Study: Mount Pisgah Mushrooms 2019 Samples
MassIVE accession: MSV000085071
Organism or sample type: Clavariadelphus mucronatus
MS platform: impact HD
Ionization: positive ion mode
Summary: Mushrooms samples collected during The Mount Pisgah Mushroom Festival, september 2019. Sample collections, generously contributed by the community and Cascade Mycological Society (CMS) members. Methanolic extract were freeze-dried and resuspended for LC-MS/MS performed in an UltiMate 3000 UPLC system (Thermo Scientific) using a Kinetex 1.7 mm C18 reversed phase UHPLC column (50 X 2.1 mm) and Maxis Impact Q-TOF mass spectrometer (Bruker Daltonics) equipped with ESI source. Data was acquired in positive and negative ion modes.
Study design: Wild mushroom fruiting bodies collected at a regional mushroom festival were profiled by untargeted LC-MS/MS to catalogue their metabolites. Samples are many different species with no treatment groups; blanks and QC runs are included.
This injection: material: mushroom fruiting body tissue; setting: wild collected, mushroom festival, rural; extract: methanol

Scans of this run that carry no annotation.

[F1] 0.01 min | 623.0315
INTENSE [30-100%]	477.9859,540.0048,623.0320
MODERATE [10-30%]	393.9638,413.9703,415.9658,455.9837,475.9897,541.0064,558.0153
FAINT [0-10%]	289.9307,290.9143,331.9458,351.9530,353.9470,457.9796,478.9873

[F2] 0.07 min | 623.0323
INTENSE [30-100%]	540.0037,623.0317
MODERATE [10-30%]	331.9450,393.9648,413.9720,455.9838,475.9899,477.9864,558.0153
FAINT [0-10%]	289.9337,351.9502,415.9667,457.9807,541.0074

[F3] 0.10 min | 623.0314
INTENSE [30-100%]	477.9859,540.0041,623.0314
MODERATE [10-30%]	393.9627,455.9824,475.9909,558.0142
FAINT [0-10%]	289.9325,331.9441,351.9520,353.9485,413.9705,415.9651,457.9767,478.9828,541.0046

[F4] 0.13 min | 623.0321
INTENSE [30-100%]	477.9868,540.0044,623.0317
MODERATE [10-30%]	393.9637,413.9714,455.9826,475.9886,558.0164
FAINT [0-10%]	125.9677,269.9241,289.9315,331.9451,333.9393,351.9538,353.9469,415.9669,457.9772,541.0063

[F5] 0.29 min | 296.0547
INTENSE [30-100%]	104.0807
MODERATE [10-30%]	86.0674,236.9771,296.0535
FAINT [0-10%]	84.0151,87.0703,105.0835,112.8702,114.8695,116.0465,117.9810,129.0079,130.0257,138.0162,148.0385,156.0128,161.9729,238.9779

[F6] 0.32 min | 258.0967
INTENSE [30-100%]	104.0808,124.9757,184.0546
MODERATE [10-30%]	86.0681,98.9572,166.0424
FAINT [0-10%]	71.0427,87.0711,105.0840,124.0152,125.9796,142.9879,185.0578,258.0958

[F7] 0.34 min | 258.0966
INTENSE [30-100%]	104.0808,124.9759,184.0546
MODERATE [10-30%]	86.0684,98.9571,124.0149,166.0421
FAINT [0-10%]	71.0419,87.0708,105.0837,125.0161,129.0066,142.9873,258.0962

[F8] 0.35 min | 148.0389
INTENSE [30-100%]	84.0158
MODERATE [10-30%]	68.9666,87.0156
FAINT [0-10%]	71.0432,74.0313,83.9847,84.0523,85.0187,86.9797,100.0872,102.0308,146.0958

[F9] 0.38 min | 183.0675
INTENSE [30-100%]	91.0265,95.0216,119.0246,123.0201,136.0525
MODERATE [10-30%]	107.0230
FAINT [0-10%]	69.0038,77.0092,92.0294,99.0180,103.0292,105.0181,118.0416,120.0284,124.0219,137.0563,147.0208,165.0340

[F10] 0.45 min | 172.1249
INTENSE [30-100%]	113.0461,155.0965
MODERATE [10-30%]	127.0621,156.1010
FAINT [0-10%]	70.0316,84.9291,97.9878,98.9480,101.0446,114.0474,130.0417,131.9820

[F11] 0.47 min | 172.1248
INTENSE [30-100%]	98.0332,127.0628,155.0970
MODERATE [10-30%]	84.0527
FAINT [0-10%]	72.9083,84.9314,99.0367,113.0457,121.9960,128.0676,156.1015

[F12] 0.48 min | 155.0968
INTENSE [30-100%]	98.0330,127.0630,155.0967
MODERATE [10-30%]	84.0523
FAINT [0-10%]	113.9393,118.8952,152.9291

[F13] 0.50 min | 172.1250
INTENSE [30-100%]	98.0332,127.0630,155.0967
MODERATE [10-30%]	84.0524
FAINT [0-10%]	70.0341,84.9309,99.0355,113.0462,128.0661,156.1005,172.1255

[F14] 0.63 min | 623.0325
INTENSE [30-100%]	540.0034,623.0316
MODERATE [10-30%]	393.9650,413.9713,415.9662,455.9838,475.9900,477.9864,558.0152
FAINT [0-10%]	289.9316,331.9442,333.9363,351.9524,353.9499,395.9602,457.9814,541.0070

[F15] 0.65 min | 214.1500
INTENSE [30-100%]	113.0458,155.0968
MODERATE [10-30%]	154.1128,197.1224
FAINT [0-10%]	101.0441,112.0858,114.0500,156.1002,172.1247,180.0948,198.1283,214.1497

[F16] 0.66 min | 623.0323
INTENSE [30-100%]	477.9866,540.0038,558.0149,623.0320
MODERATE [10-30%]	331.9442,393.9641,413.9697,415.9678,455.9825,475.9897,541.0067
FAINT [0-10%]	287.9368,289.9318,351.9510,395.9596,457.9798

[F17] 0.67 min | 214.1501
INTENSE [30-100%]	113.0457,155.0967
MODERATE [10-30%]	154.1128
FAINT [0-10%]	84.9307,112.0865,114.0492,156.1006,180.0940,197.1221,214.1498

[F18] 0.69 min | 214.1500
INTENSE [30-100%]	113.0461,155.0970
MODERATE [10-30%]	154.1127
FAINT [0-10%]	84.9311,101.0451,114.0484,156.0996,180.0949,197.1219,214.1506

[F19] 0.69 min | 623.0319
INTENSE [30-100%]	477.9865,540.0048,623.0308
MODERATE [10-30%]	393.9644,413.9728,415.9672,455.9833,475.9889,558.0156
FAINT [0-10%]	289.9319,331.9446,351.9515,457.9814,541.0071

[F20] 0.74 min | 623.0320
INTENSE [30-100%]	477.9862,540.0035,623.0317
MODERATE [10-30%]	393.9630,413.9708,415.9674,455.9819,475.9890,558.0158
FAINT [0-10%]	269.9241,289.9317,290.9154,331.9441,351.9519,353.9478,373.9580,457.9790,541.0060

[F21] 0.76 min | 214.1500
INTENSE [30-100%]	113.0456,155.0965
MODERATE [10-30%]	84.9320,154.1106
FAINT [0-10%]	114.0762,126.9828,138.9385,156.0999,197.1223,214.1473

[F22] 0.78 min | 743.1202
INTENSE [30-100%]	622.0289
MODERATE [10-30%]	105.0432,122.0713,623.0276
FAINT [0-10%]	134.9834,477.9902,541.0001,621.9557,624.0369,644.0075,705.9783

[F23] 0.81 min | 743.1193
INTENSE [30-100%]	622.0272
MODERATE [10-30%]	105.0437,122.0720,623.0293
FAINT [0-10%]	602.0438,624.0305,644.0189

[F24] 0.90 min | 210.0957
INTENSE [30-100%]	164.0869
MODERATE [10-30%]	123.0564,133.0412,149.0619
FAINT [0-10%]	88.0115,103.0281,105.0447,108.0306,109.0393,117.0325,121.0407,132.0576,133.0660,134.0363,135.0572,137.0371,150.0644,165.0908

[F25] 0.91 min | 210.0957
INTENSE [30-100%]	149.0622,164.0872
MODERATE [10-30%]	123.0560,133.0415
FAINT [0-10%]	88.0120,91.0268,103.0283,105.0430,108.0313,109.0387,117.0321,121.0407,132.0580,133.0643,134.0369,135.0577,137.0363,165.0914

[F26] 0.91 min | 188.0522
INTENSE [30-100%]	91.0275,115.0297,118.0404,143.0505
MODERATE [10-30%]	117.0354,142.0427,144.0571,146.0389
FAINT [0-10%]	90.0169,116.0336,119.0429,127.0317,128.0319,132.0592,145.0432,147.0393,155.0405,170.0409

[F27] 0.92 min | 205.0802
INTENSE [30-100%]	118.0404,143.0506,144.0588,146.0382
MODERATE [10-30%]	115.0296,130.0415,132.0585,142.0429,159.0717,170.0395,188.0529
FAINT [0-10%]	91.0262,117.0338,119.0441,145.0605,147.0406,155.0393,160.0533

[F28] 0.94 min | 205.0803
INTENSE [30-100%]	118.0405,146.0380
MODERATE [10-30%]	115.0291,117.0316,130.0421,132.0571,142.0443,143.0512,144.0611,159.0716,170.0403,188.0532
FAINT [0-10%]	84.9307,91.0284,98.0692,119.0441,145.0586,158.0965

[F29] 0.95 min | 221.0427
INTENSE [30-100%]	108.0423,185.0639,186.0715
MODERATE [10-30%]	107.0356,169.0428,170.0511,221.0407
FAINT [0-10%]	81.0285,103.0274,109.0468,159.0593,170.9451,187.0684

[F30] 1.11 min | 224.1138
INTENSE [30-100%]	102.0285,133.0405,178.1038
MODERATE [10-30%]	137.0392,163.0797
FAINT [0-10%]	84.9320,91.0254,103.0288,104.0330,109.0396,146.0729,148.0565,176.9622,179.1053,224.1116

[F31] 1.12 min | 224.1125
INTENSE [30-100%]	102.0284,178.1033
MODERATE [10-30%]	109.0395,133.0409,137.0371,163.0785
FAINT [0-10%]	105.0450,113.9378,118.0165,120.0565,121.0407,135.0570,146.0735,147.0836,148.0577,162.0685,179.1047,224.1106

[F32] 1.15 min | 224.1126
INTENSE [30-100%]	102.0290,163.0786,178.1037
MODERATE [10-30%]	133.0414,137.0371
FAINT [0-10%]	103.0285,105.0435,109.0395,120.0550,134.0719,135.0579,146.0750,147.0818,148.0541,161.0391,164.0834,179.1064,224.1123

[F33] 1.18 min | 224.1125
INTENSE [30-100%]	102.0282,163.0783,178.1035
MODERATE [10-30%]	133.0409
FAINT [0-10%]	74.0303,105.0441,109.0396,121.0400,134.0447,134.0743,135.0589,137.0366,146.0755,147.0820,148.0544,161.0375,179.1090,224.1118

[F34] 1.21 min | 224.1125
INTENSE [30-100%]	102.0283,178.1038
MODERATE [10-30%]	133.0416,163.0791
FAINT [0-10%]	103.0300,105.0443,109.0395,118.0177,121.0396,134.0744,135.0560,137.0374,147.0827,148.0545,161.0398,162.0706,179.1060,224.1110

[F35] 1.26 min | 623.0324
INTENSE [30-100%]	477.9865,540.0043,623.0319
MODERATE [10-30%]	393.9649,413.9701,455.9825,475.9895,558.0149
FAINT [0-10%]	269.9230,289.9308,331.9449,351.9516,415.9661,457.9802,541.0047

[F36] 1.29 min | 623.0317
INTENSE [30-100%]	540.0043,623.0319
MODERATE [10-30%]	393.9647,413.9705,455.9816,475.9899,477.9860,558.0151
FAINT [0-10%]	289.9316,331.9441,351.9509,415.9666,457.9798,541.0051

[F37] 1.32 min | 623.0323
INTENSE [30-100%]	477.9848,540.0046,623.0306
MODERATE [10-30%]	393.9652,413.9722,415.9660,455.9838,475.9895,541.0054,558.0151
FAINT [0-10%]	289.9301,331.9446,351.9514,353.9460,457.9781

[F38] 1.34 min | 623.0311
INTENSE [30-100%]	477.9850,540.0038,623.0314
MODERATE [10-30%]	393.9642,455.9822,475.9890,558.0140
FAINT [0-10%]	125.9679,289.9313,331.9457,351.9520,373.9583,413.9706,415.9661,457.9765,541.0084

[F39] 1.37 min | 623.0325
INTENSE [30-100%]	477.9858,540.0039,623.0317
MODERATE [10-30%]	393.9637,413.9707,415.9658,455.9834,475.9908,558.0143
FAINT [0-10%]	289.9326,331.9456,351.9520,457.9831,541.0065

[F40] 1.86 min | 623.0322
INTENSE [30-100%]	540.0043,623.0320
MODERATE [10-30%]	393.9642,413.9720,415.9660,455.9832,475.9904,477.9854,558.0163
FAINT [0-10%]	269.9275,289.9309,331.9437,351.9523,353.9473,457.9795,478.9860,541.0060

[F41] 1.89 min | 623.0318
INTENSE [30-100%]	540.0046,623.0328
MODERATE [10-30%]	393.9640,413.9701,455.9821,475.9890,477.9857,558.0156
FAINT [0-10%]	289.9323,331.9446,351.9512,415.9654,457.9807,541.0073

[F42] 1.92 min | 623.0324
INTENSE [30-100%]	540.0044,623.0327
MODERATE [10-30%]	393.9647,415.9662,455.9833,475.9896,477.9854,558.0161
FAINT [0-10%]	289.9334,291.9281,331.9431,351.9522,413.9702,457.9778,478.9843,541.0045

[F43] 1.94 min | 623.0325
INTENSE [30-100%]	477.9863,540.0036,623.0314
MODERATE [10-30%]	393.9636,413.9730,455.9833,475.9908,558.0137
FAINT [0-10%]	289.9309,290.9172,331.9440,351.9514,353.9461,415.9661,457.9790,541.0051

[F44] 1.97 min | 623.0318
INTENSE [30-100%]	540.0042,623.0315
MODERATE [10-30%]	393.9638,413.9701,415.9658,455.9827,475.9902,477.9855,558.0168
FAINT [0-10%]	289.9326,331.9446,351.9511,395.9600,457.9792,541.0081

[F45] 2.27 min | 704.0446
INTENSE [30-100%]	644.0098
MODERATE [10-30%]	86.0669,645.0138
FAINT [0-10%]	203.0482,602.0222,622.0239

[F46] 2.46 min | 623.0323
INTENSE [30-100%]	477.9865,540.0042,623.0317
MODERATE [10-30%]	393.9639,413.9700,415.9660,455.9833,475.9907,541.0064,558.0148
FAINT [0-10%]	289.9318,331.9454,351.9507,457.9799

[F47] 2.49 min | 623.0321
INTENSE [30-100%]	477.9861,540.0034,623.0311
MODERATE [10-30%]	393.9635,415.9666,455.9821,475.9890,558.0156
FAINT [0-10%]	289.9315,290.9155,331.9431,351.9503,413.9709,457.9782,541.0086

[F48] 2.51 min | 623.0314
INTENSE [30-100%]	540.0039,623.0315
MODERATE [10-30%]	393.9640,413.9708,415.9658,455.9842,475.9907,477.9862,558.0149
FAINT [0-10%]	291.9269,331.9436,351.9508,457.9778,541.0054

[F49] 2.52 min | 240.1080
INTENSE [30-100%]	133.0424,137.0363
MODERATE [10-30%]	109.0386,118.0191,161.0401
FAINT [0-10%]	94.0134,102.0312,103.0288,105.0442,106.0452,107.0251,108.0310,131.0393,134.0444,151.0530,162.0451,179.0473,192.9799

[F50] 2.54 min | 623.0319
INTENSE [30-100%]	477.9837,540.0045,623.0317
MODERATE [10-30%]	393.9639,415.9661,455.9834,475.9889,558.0147
FAINT [0-10%]	125.9676,287.9352,289.9322,331.9440,351.9516,353.9476,413.9714,457.9793,478.9869,541.0067

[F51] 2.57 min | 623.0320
INTENSE [30-100%]	477.9842,540.0035,623.0309
MODERATE [10-30%]	393.9630,413.9714,415.9666,455.9823,475.9901,558.0154
FAINT [0-10%]	269.9227,287.9372,289.9336,291.9281,331.9453,351.9498,457.9779,541.0052

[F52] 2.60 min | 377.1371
INTENSE [30-100%]	243.0729,377.1360
MODERATE [10-30%]	172.0679,244.0732
FAINT [0-10%]	173.0735,198.0484,200.0634,201.0820,216.0626,341.1028,359.1200,360.1313

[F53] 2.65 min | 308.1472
INTENSE [30-100%]	137.0005,155.0969,172.1245
MODERATE [10-30%]	113.0458,306.1612
FAINT [0-10%]	85.0345,109.0807,114.0496,129.9688,130.9800,133.0797,156.1014,173.1283,288.1454

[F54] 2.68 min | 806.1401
INTENSE [30-100%]	185.0966,644.0117
MODERATE [10-30%]	645.0200
FAINT [0-10%]	186.0990

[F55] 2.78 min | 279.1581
INTENSE [30-100%]	86.0691,120.0568
MODERATE [10-30%]	95.0590,103.0275
FAINT [0-10%]	121.0601,121.0777,133.0796,148.9951,203.0712,205.0832

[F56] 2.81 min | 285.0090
INTENSE [30-100%]	92.0220,108.0189,155.9905
MODERATE [10-30%]	129.9935
FAINT [0-10%]	65.0081,80.0206,91.0282,93.0246,109.0213,110.0339,120.0322,131.9908,156.9929,157.9882,184.0549,285.0099

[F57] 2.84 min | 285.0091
INTENSE [30-100%]	92.0220,108.0188,155.9902
MODERATE [10-30%]	129.9940
FAINT [0-10%]	80.0193,93.0256,97.0383,109.0239,110.0327,130.9771,131.9910,155.0459,156.9938,157.9887,280.9315,285.0085

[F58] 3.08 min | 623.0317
INTENSE [30-100%]	477.9854,540.0044,623.0312
MODERATE [10-30%]	331.9442,393.9640,413.9720,415.9663,455.9825,475.9896,541.0067,558.0155
FAINT [0-10%]	289.9306,290.9170,351.9521,373.9548,457.9806,478.9856,559.0170

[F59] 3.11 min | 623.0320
INTENSE [30-100%]	477.9865,540.0043,623.0325
MODERATE [10-30%]	331.9449,393.9649,413.9713,415.9673,455.9820,475.9892,558.0151
FAINT [0-10%]	289.9320,329.9474,351.9524,373.9582,457.9812,541.0082

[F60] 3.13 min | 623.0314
INTENSE [30-100%]	477.9856,540.0046,623.0316
MODERATE [10-30%]	393.9637,413.9719,415.9677,455.9813,475.9900,541.0066,558.0154
FAINT [0-10%]	289.9312,331.9442,351.9510,373.9576,395.9622,457.9805,559.0169
